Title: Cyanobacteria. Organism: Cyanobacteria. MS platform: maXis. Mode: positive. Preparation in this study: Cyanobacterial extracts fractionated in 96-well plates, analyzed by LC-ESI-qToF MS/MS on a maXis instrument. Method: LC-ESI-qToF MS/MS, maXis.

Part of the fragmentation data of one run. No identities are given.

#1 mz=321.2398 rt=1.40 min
strong (>30%): 162.9729 180.9838 240.9859
medium (5-30%): 101.0005 134.9751 163.9747 166.9631 182.9758 198.9943 241.9894 242.9821 258.9988 279.2313 321.2393

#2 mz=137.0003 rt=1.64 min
strong (>30%): 97.9930 106.9989 116.0036
medium (5-30%): 68.8833 98.9863 107.9985 117.0047 118.0079 124.9766 125.0078 127.9605 133.9779 134.9415 134.9773

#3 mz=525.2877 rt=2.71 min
strong (>30%): 525.2886
weak (<5%): 205.0180 220.0075 240.9972 264.1289 302.8174 338.1167 343.9792 375.1996 406.9926 448.8944 469.0403 501.0347 505.2303

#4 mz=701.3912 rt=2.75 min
strong (>30%): 701.3926
medium (5-30%): 167.0074 193.0574 220.1048 280.1398 295.0916 324.1302 362.9678 407.1289 471.2453 555.2083 595.4127 654.0433 698.7188

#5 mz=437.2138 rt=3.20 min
strong (>30%): 391.1710 437.2105
medium (5-30%): 114.0609 147.0760 152.0708 195.0996 228.0950 255.1075 275.1189 277.1079 319.1537 375.1601 403.2059 435.1974

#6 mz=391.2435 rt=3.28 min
strong (>30%): 389.1919 391.2445
medium (5-30%): 126.0628 147.0423 189.0855 197.1409 207.0373 217.1322 311.1650 313.1745 339.1195 345.1575 347.1465 389.2315

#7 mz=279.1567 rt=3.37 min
strong (>30%): 279.1567
medium (5-30%): 121.1002 124.9969 137.0551 139.0777 143.0878 177.0221 193.1196 201.9768 203.1026 222.1377 239.1228 277.1412 277.2179

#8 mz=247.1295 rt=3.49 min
strong (>30%): 247.1308
medium (5-30%): 93.0350 117.0668 121.0654 128.0597 129.0708 143.0838 175.1104 180.0622 196.0835 227.1421 229.1217 231.1870 245.0965

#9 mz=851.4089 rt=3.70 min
strong (>30%): 437.1950 438.1978
medium (5-30%): 435.2722 439.2055 453.1658
weak (<5%): 158.0611 195.0980 223.0674 305.1360 319.1500 333.1682 415.2570 441.2337 480.3009

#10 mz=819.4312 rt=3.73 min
strong (>30%): 405.2228 437.1934 438.1955
medium (5-30%): 175.0339 245.1103 319.1577 359.1846 403.2097 404.2104 406.2340 407.2379 440.2039 447.2305 455.1754

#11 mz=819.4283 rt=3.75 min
strong (>30%): 405.2246 437.1933
medium (5-30%): 207.0991 277.1367 403.2094 406.2274 407.2313 408.2453 438.1956 439.1970
weak (<5%): 401.2193 404.2162 409.2519 817.4699

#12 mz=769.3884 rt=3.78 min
strong (>30%): 437.1938
medium (5-30%): 355.1880 359.1802 438.1936 439.2011
weak (<5%): 213.1263 225.0399 295.1653 297.1574 356.1895 361.2108 405.2270 496.1683 727.2996
